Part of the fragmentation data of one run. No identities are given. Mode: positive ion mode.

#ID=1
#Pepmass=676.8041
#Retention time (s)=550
idx	MZ	intensity
1	99.0874	10
2	117.0975	31
3	133.0921	14
4	157.1283	13
5	175.1387	24
6	233.1804	13
7	363.2018	12
8	389.2540	22
9	396.2433	12
10	425.2670	12
11	447.2946	29
12	454.2891	11
13	479.2848	11
14	483.3090	12
15	505.3367	31
16	512.3303	11
17	537.3302	12
18	563.3804	24
19	595.3677	12
20	621.4180	21
21	653.4096	14
22	673.1127	50
23	673.4484	100
24	673.7170	11
25	673.7833	89
26	673.9593	12
27	674.1169	42
28	674.4515	22
END

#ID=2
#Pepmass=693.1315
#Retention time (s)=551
idx	MZ	intensity
1	99.0870	2
2	115.0819	2
3	117.0972	4
4	133.0920	2
5	144.0826	2
6	157.1266	2
7	175.1384	3
8	186.1285	2
9	233.1790	2
10	313.2032	2
11	349.1879	2
12	380.2478	2
13	389.2516	5
14	407.2278	2
15	418.2574	3
16	447.2906	7
17	448.2937	2
18	476.3003	3
19	476.8018	2
20	505.3325	6
21	534.3383	2
22	563.3735	5
23	581.3512	2
24	621.4184	5
25	639.3936	3
26	679.4624	4
27	680.4635	2
28	693.1317	100
END

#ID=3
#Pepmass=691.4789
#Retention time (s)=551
idx	MZ	intensity
1	99.0877	15
2	117.0970	40
3	133.0927	17
4	157.1272	15
5	175.1384	27
6	233.1794	18
7	313.2019	15
8	349.1859	22
9	371.2433	13
10	389.2506	36
11	407.2296	14
12	418.2594	14
13	447.2933	45
14	476.2984	14
15	505.3320	41
16	534.3417	12
17	563.3734	43
18	564.3806	12
19	581.3536	14
20	621.4184	31
21	622.4227	13
22	639.3940	18
23	679.4626	28
24	687.7898	73
25	688.1236	100
26	688.4576	75
27	688.7932	33
28	689.1243	17
END

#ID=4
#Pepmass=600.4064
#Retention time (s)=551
idx	MZ	intensity
1	117.0981	2
2	157.1270	1
3	175.1369	2
4	233.1815	1
5	313.2022	1
6	331.2147	1
7	361.2216	2
8	366.2338	1
9	371.2413	2
10	380.2516	1
11	389.2525	3
12	390.2583	1
13	419.2647	2
14	424.2751	1
15	438.2935	1
16	447.2958	5
17	453.2984	1
18	467.3108	1
19	477.3047	2
20	482.3157	2
21	491.3248	1
22	505.3374	4
23	511.3338	2
24	535.3456	2
25	563.3776	4
26	593.3862	2
27	600.4074	100
END

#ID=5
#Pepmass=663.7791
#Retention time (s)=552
idx	MZ	intensity
1	117.0973	4
2	133.0919	2
3	151.0910	1
4	157.1277	2
5	175.1388	3
6	233.1800	1
7	313.2022	2
8	319.1764	2
9	371.2437	1
10	377.2163	2
11	380.2466	2
12	389.2532	4
13	403.2515	2
14	409.2702	2
15	432.2725	2
16	435.2570	2
17	438.2885	2
18	447.2954	5
19	461.2933	3
20	467.3117	1
21	490.3146	2
22	491.3198	2
23	505.3347	5
24	519.3375	2
25	563.3793	4
26	609.3872	2
27	621.4188	3
28	663.7801	100
END

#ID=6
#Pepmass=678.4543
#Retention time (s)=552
idx	MZ	intensity
1	117.0974	4
2	133.0922	2
3	157.1276	2
4	175.1385	3
5	186.1287	2
6	233.1791	2
7	363.2026	2
8	371.2410	2
9	389.2521	5
10	396.2445	2
11	409.2675	2
12	421.2419	2
13	425.2646	3
14	438.2914	2
15	447.2946	6
16	454.2857	2
17	454.7874	2
18	483.3051	3
19	505.3368	5
20	512.3258	2
21	563.3774	4
22	595.3664	2
23	621.4196	4
24	653.4078	3
25	675.4404	2
26	675.6896	2
27	675.9466	2
28	678.4555	100
END

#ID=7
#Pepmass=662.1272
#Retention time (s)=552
idx	MZ	intensity
1	99.0870	13
2	117.0972	29
3	133.0921	15
4	151.0912	12
5	157.1278	15
6	175.1386	20
7	233.1803	14
8	319.1754	13
9	371.2427	13
10	374.2324	12
11	377.2168	16
12	389.2544	33
13	403.2531	16
14	432.2738	20
15	447.2948	35
16	461.2927	18
17	490.3163	14
18	493.3015	13
19	505.3372	35
20	519.3348	14
21	563.3773	28
22	609.3839	21
23	621.4193	28
24	658.4350	41
25	658.7710	100
26	659.1050	92
27	659.4391	46
28	659.7748	19
END

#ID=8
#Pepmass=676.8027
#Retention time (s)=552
idx	MZ	intensity
1	99.0870	13
2	117.0975	32
3	133.0915	18
4	157.1272	15
5	175.1387	26
6	233.1782	14
7	313.2028	18
8	363.2014	19
9	371.2446	13
10	389.2515	33
11	409.2691	13
12	421.2414	15
13	425.2657	15
14	447.2954	45
15	454.2862	16
16	483.3068	17
17	505.3365	34
18	512.3277	15
19	537.3259	13
20	563.3770	28
21	595.3684	15
22	621.4218	29
23	653.4073	25
24	673.1116	62
25	673.4470	100
26	673.7824	75
27	674.1176	37
28	674.4484	19
END

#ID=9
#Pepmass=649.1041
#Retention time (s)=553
idx	MZ	intensity
1	81.0387	1
2	99.0864	1
3	117.0974	3
4	133.0919	1
5	175.1375	2
6	313.2031	1
7	331.2126	2
8	371.2443	1
9	381.2391	2
10	389.2527	3
11	391.2327	2
12	409.2701	2
13	410.2601	3
14	438.2904	1
15	439.2811	2
16	447.2944	5
17	449.2746	2
18	468.3007	2
19	497.3210	2
20	505.3345	4
21	507.3161	1
22	526.3410	1
23	555.3644	1
24	563.3766	4
25	565.3576	2
26	621.4201	3
27	623.3968	3
28	649.1038	100
END

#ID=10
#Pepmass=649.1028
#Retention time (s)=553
idx	MZ	intensity
1	117.0971	3
2	175.1382	2
3	313.2015	2
4	331.2121	1
5	352.2180	1
6	371.2426	1
7	380.2497	2
8	381.2398	2
9	389.2534	4
10	391.2315	2
11	409.2671	2
12	410.2601	2
13	438.2874	2
14	439.2795	3
15	447.2939	5
16	449.2741	2
17	468.3014	2
18	497.3229	3
19	505.3353	4
20	507.3150	1
21	526.3434	2
22	555.3615	2
23	563.3764	4
24	564.3812	1
25	565.3561	2
26	621.4175	4
27	623.4006	3
28	649.1035	100
END

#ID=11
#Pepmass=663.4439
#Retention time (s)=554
idx	MZ	intensity
1	99.0871	2
2	117.0970	3
3	133.0907	2
4	151.0905	2
5	157.1266	2
6	175.1379	3
7	313.2034	2
8	319.1765	2
9	331.2117	2
10	377.2174	2
11	389.2520	5
12	403.2505	2
13	409.2702	2
14	432.2740	4
15	435.2592	2
16	447.2939	6
17	461.2935	2
18	467.3091	2
19	490.3116	3
20	493.2985	2
21	505.3354	5
22	519.3326	2
23	551.3394	2
24	563.3763	4
25	609.3837	3
26	621.4211	4
27	661.4504	2
28	663.4441	100
END

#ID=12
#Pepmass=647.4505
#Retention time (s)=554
idx	MZ	intensity
1	117.0970	35
2	157.1275	15
3	175.1373	25
4	380.2458	15
5	381.2382	16
6	389.2535	39
7	391.2327	26
8	409.2684	15
9	410.2614	20
10	438.2871	15
11	439.2821	23
12	447.2942	45
13	449.2740	18
14	468.2999	21
15	497.3218	18
16	497.8249	14
17	505.3335	39
18	507.3164	21
19	526.3423	15
20	563.3759	35
21	565.3562	19
22	621.4182	36
23	623.4011	26
24	643.7591	32
25	644.0936	100
26	644.4311	80
27	644.7639	35
28	645.0975	15
END

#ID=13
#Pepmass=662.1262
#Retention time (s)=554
idx	MZ	intensity
1	99.0868	15
2	117.0966	33
3	151.0910	16
4	175.1386	25
5	313.2022	15
6	319.1748	14
7	377.2134	17
8	380.2492	16
9	389.2523	32
10	403.2515	18
11	432.2718	23
12	435.2581	18
13	447.2935	42
14	448.2969	14
15	461.2935	14
16	490.3136	23
17	493.3003	17
18	505.3341	40
19	519.3333	17
20	551.3403	18
21	563.3742	38
22	609.3820	22
23	621.4191	39
24	658.4367	43
25	658.7700	100
26	659.1058	77
27	659.4396	37
28	659.7758	16
END

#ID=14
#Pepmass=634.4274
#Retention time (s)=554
idx	MZ	intensity
1	117.0971	3
2	175.1376	2
3	313.2023	2
4	331.2129	1
5	347.2072	2
6	380.2478	2
7	388.2449	2
8	389.2532	4
9	405.2486	2
10	409.2709	1
11	417.2671	2
12	433.2782	1
13	438.2901	1
14	446.2855	2
15	447.2943	5
16	463.2902	2
17	475.3053	2
18	504.3284	2
19	505.3351	3
20	563.3769	4
21	579.3692	2
22	621.4191	3
23	631.4106	4
24	631.6635	4
25	631.9144	3
26	632.1639	2
27	632.4274	2
28	634.4276	100
END

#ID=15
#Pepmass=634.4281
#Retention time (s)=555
idx	MZ	intensity
1	117.0970	3
2	175.1376	2
3	313.2022	2
4	331.2110	2
5	347.2064	1
6	380.2499	2
7	388.2455	2
8	389.2528	4
9	405.2481	2
10	409.2694	2
11	417.2677	2
12	438.2897	2
13	446.2875	2
14	447.2939	5
15	463.2887	2
16	475.3058	2
17	504.3290	2
18	505.3355	4
19	521.3297	2
20	563.3768	3
21	579.3729	2
22	621.4190	3
23	631.4101	2
24	631.6630	4
25	631.9125	3
26	632.1654	1
27	632.4239	2
28	634.4280	100
END

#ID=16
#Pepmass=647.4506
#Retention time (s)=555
idx	MZ	intensity
1	115.0808	18
2	117.0967	37
3	175.1377	27
4	233.1794	19
5	331.2124	18
6	371.2437	17
7	380.2472	20
8	381.2408	17
9	389.2530	40
10	391.2332	27
11	409.2691	19
12	410.2613	24
13	438.2896	22
14	439.2794	31
15	447.2950	55
16	449.2735	23
17	468.3000	26
18	497.3220	18
19	505.3350	48
20	507.3158	21
21	563.3776	43
22	565.3574	25
23	621.4198	48
24	623.3986	32
25	643.7610	34
26	644.0950	100
27	644.4310	86
28	644.7616	35
END

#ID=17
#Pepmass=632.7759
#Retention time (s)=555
idx	MZ	intensity
1	117.0970	48
2	175.1383	47
3	186.1286	28
4	331.2124	25
5	347.2058	34
6	371.2442	26
7	380.2490	29
8	388.2460	28
9	389.2529	69
10	405.2491	45
11	409.2672	25
12	417.2675	37
13	438.2906	26
14	446.2887	41
15	447.2933	94
16	463.2908	50
17	475.3075	36
18	504.3278	32
19	505.3346	76
20	521.3328	31
21	563.3782	61
22	579.3728	36
23	621.4185	56
24	629.0841	28
25	629.4204	90
26	629.7554	100
27	630.0877	43
28	630.4232	24
END

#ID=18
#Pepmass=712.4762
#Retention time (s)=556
idx	MZ	intensity
1	87.0511	2
2	99.0872	2
3	115.0820	1
4	117.0976	3
5	133.0918	2
6	157.1271	2
7	175.1387	3
8	177.1174	2
9	233.1795	2
10	349.1865	2
11	389.2491	4
12	418.2576	2
13	433.2760	2
14	447.2907	4
15	476.2990	2
16	491.3147	1
17	505.3295	3
18	534.3408	1
19	563.3706	3
20	621.4166	2
21	639.3917	1
22	651.4271	1
23	679.4570	3
24	709.4705	2
25	709.9818	2
26	710.2365	2
27	710.4832	2
28	712.4770	100
END

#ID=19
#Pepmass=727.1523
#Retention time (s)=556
idx	MZ	intensity
1	99.0871	2
2	115.0820	2
3	117.0971	5
4	133.0919	2
5	157.1115	2
6	157.1268	2
7	175.1381	3
8	177.1181	2
9	313.2009	2
10	382.2279	2
11	389.2504	3
12	393.2118	2
13	411.2481	3
14	440.2685	2
15	447.2930	5
16	451.2549	2
17	469.2906	3
18	498.3113	2
19	505.3329	4
20	527.3322	2
21	556.3540	2
22	563.3754	4
23	585.3723	2
24	621.4167	4
25	679.4624	3
26	683.4198	2
27	723.4865	2
28	727.1530	100
END

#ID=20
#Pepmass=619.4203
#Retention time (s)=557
idx	MZ	intensity
1	99.0877	1
2	115.0817	1
3	117.0975	3
4	157.1286	1
5	175.1387	2
6	313.2041	1
7	331.2118	1
8	361.2245	2
9	380.2495	1
10	389.2544	4
11	395.2555	2
12	409.2734	2
13	419.2644	3
14	424.2757	2
15	438.2900	1
16	447.2949	5
17	448.2982	1
18	453.2971	2
19	477.3055	3
20	482.3174	2
21	505.3372	4
22	506.3396	1
23	511.3395	2
24	535.3474	2
25	563.3793	3
26	593.3907	2
27	619.4205	100
END

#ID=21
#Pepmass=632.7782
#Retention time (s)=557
idx	MZ	intensity
1	117.0978	44
2	133.0924	20
3	175.1380	35
4	313.2039	22
5	331.2130	23
6	347.2094	27
7	380.2505	23
8	388.2467	30
9	389.2531	52
10	405.2492	40
11	409.2699	22
12	417.2670	27
13	438.2936	19
14	446.2901	36
15	447.2957	60
16	448.2997	20
17	463.2910	33
18	475.3085	26
19	504.3282	24
20	505.3372	63
21	521.3328	27
22	563.3795	57
23	579.3734	34
24	621.4205	49
25	629.0851	24
26	629.4210	100
27	629.7567	77
28	630.0917	44
END

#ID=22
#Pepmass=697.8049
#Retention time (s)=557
idx	MZ	intensity
1	99.0866	2
2	115.0825	2
3	117.0976	4
4	133.0917	2
5	157.1270	2
6	175.1386	3
7	177.1191	1
8	233.1800	2
9	313.2043	1
10	363.2028	1
11	389.2541	3
12	396.2460	2
13	409.2696	1
14	419.2622	1
15	425.2654	2
16	447.2978	4
17	454.2854	2
18	477.3063	1
19	483.3072	2
20	505.3379	3
21	512.3268	2
22	541.3475	1
23	563.3791	2
24	621.4209	3
25	653.4120	2
26	679.4616	3
27	695.4565	2
28	697.8043	100
END

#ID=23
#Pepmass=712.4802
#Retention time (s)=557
idx	MZ	intensity
1	99.0877	2
2	117.0970	3
3	133.0924	2
4	157.1273	2
5	175.1382	3
6	186.1305	2
7	233.1798	2
8	313.2019	2
9	349.1869	2
10	360.2163	2
11	380.2487	1
12	389.2481	4
13	407.2280	2
14	409.2724	2
15	418.2576	2
16	447.2914	6
17	476.2982	3
18	505.3298	5
19	534.3423	2
20	563.3716	5
21	621.4193	5
22	622.4191	2
23	639.3959	2
24	679.4613	3
25	697.4376	3
26	710.2391	2
27	710.4848	2
28	712.4796	100
END

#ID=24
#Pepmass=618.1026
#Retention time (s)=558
idx	MZ	intensity
1	117.0972	64
2	175.1379	49
3	313.2031	40
4	361.2230	42
5	371.2440	28
6	380.2490	31
7	389.2559	84
8	395.2549	35
9	419.2647	64
10	424.2757	55
11	438.2905	34
12	447.2955	100
13	448.2977	28
14	453.2982	52
15	467.3157	32
16	477.3058	62
17	482.3171	48
18	482.8198	27
19	505.3382	90
20	511.3400	30
21	535.3474	43
22	563.3796	83
23	593.3905	64
24	614.7513	47
25	615.0835	80
26	615.4175	44
END

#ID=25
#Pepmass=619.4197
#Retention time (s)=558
idx	MZ	intensity
1	117.0975	3
2	175.1383	2
3	313.2029	2
4	331.2137	2
5	361.2227	2
6	366.2332	1
7	371.2474	1
8	380.2488	1
9	389.2531	4
10	395.2551	2
11	409.2698	1
12	419.2656	3
13	424.2750	2
14	447.2960	5
15	448.2992	1
16	453.2979	2
17	453.7947	1
18	477.3049	2
19	482.3175	2
20	505.3369	4
21	511.3381	1
22	535.3465	2
23	563.3784	3
24	593.3904	3
25	619.4194	100
END

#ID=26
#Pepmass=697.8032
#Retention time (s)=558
idx	MZ	intensity
1	99.0876	2
2	115.0816	1
3	117.0971	4
4	133.0919	2
5	157.1280	2
6	175.1386	3
7	233.1803	2
8	363.2032	2
9	367.2257	2
10	380.2484	2
11	389.2536	3
12	396.2440	2
13	409.2701	2
14	421.2438	1
15	425.2654	2
16	447.2962	4
17	454.2881	2
18	483.3077	3
19	505.3363	4
20	512.3274	3
21	541.3486	2
22	563.3784	3
23	570.3698	2
24	595.3707	2
25	621.4197	4
26	653.4109	2
27	679.4606	4
28	697.8038	100
END

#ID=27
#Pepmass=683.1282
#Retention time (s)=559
idx	MZ	intensity
1	99.0874	2
2	115.0815	2
3	117.0977	3
4	133.0914	2
5	175.1387	2
6	313.2036	2
7	374.2306	2
8	377.2188	2
9	380.2502	1
10	389.2545	3
11	403.2524	2
12	409.2716	2
13	432.2726	2
14	438.2929	2
15	447.2969	4
16	461.2944	2
17	467.3111	1
18	490.3164	2
19	490.8148	2
20	493.2989	1
21	505.3360	3
22	519.3336	2
23	549.3633	2
24	563.3779	3
25	621.4202	3
26	667.4238	2
27	679.4605	3
28	683.1280	100
END

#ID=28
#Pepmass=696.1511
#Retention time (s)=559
idx	MZ	intensity
1	99.0869	16
2	115.0820	15
3	117.0975	48
4	133.0923	18
5	157.1273	21
6	175.1387	34
7	233.1789	23
8	363.2000	16
9	389.2546	31
10	396.2455	18
11	409.2706	18
12	425.2673	22
13	447.2948	46
14	454.2875	18
15	483.3076	26
16	505.3383	38
17	512.3275	16
18	541.3494	18
19	563.3799	36
20	595.3693	19
21	621.4205	38
22	653.4133	22
23	679.4611	36
24	692.4600	51
25	692.7960	100
26	693.1314	91
27	693.4651	44
28	693.8000	22
END

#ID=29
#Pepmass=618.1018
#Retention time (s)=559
idx	MZ	intensity
1	117.0976	49
2	175.1391	42
3	313.2011	36
4	331.2133	31
5	361.2248	37
6	371.2432	32
7	380.2487	26
8	389.2544	80
9	395.2542	34
10	409.2699	29
11	419.2640	54
12	424.2760	32
13	433.2782	26
14	447.2951	100
15	453.2976	46
16	477.3067	44
17	482.3181	43
18	505.3390	80
19	511.3392	36
20	535.3456	44
21	563.3794	73
22	593.3887	47
23	607.4056	29
24	614.7532	37
25	615.0840	46
26	615.4155	28
END

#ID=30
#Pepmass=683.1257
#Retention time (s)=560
idx	MZ	intensity
1	117.0974	3
2	133.0913	2
3	151.0906	2
4	175.1380	2
5	313.2025	2
6	374.2301	2
7	377.2156	2
8	380.2479	2
9	389.2536	3
10	403.2506	2
11	409.2685	2
12	432.2714	2
13	433.2768	2
14	435.2592	2
15	438.2900	2
16	447.2950	4
17	461.2941	3
18	490.3133	2
19	505.3351	4
20	519.3344	2
21	548.3563	2
22	563.3774	3
23	609.3842	2
24	621.4180	4
25	667.4257	2
26	679.4581	4
27	680.4634	2
28	683.1266	100
END

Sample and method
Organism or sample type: Mus musculus
Instrument: impact
Preparation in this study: Frozen fecal pellets extracted with 50% methanol; reverse-phase C18 LC-MS on a Bruker maXis Impact QTOF, ESI positive mode.
This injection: extract: 50% methanol; health: Chagas disease (infected); latitude and longitude as deposited: 32.84 N, 117.26 W; treatment: Trypanosoma cruzi infection (CL+Luc); method: LC-MS C18 positive ESI, maXis Impact; infection phase: post; time: day 21 post-infection; material: feces
Tags: Chagas, fecal, Trypanosoma cruzi
Accession: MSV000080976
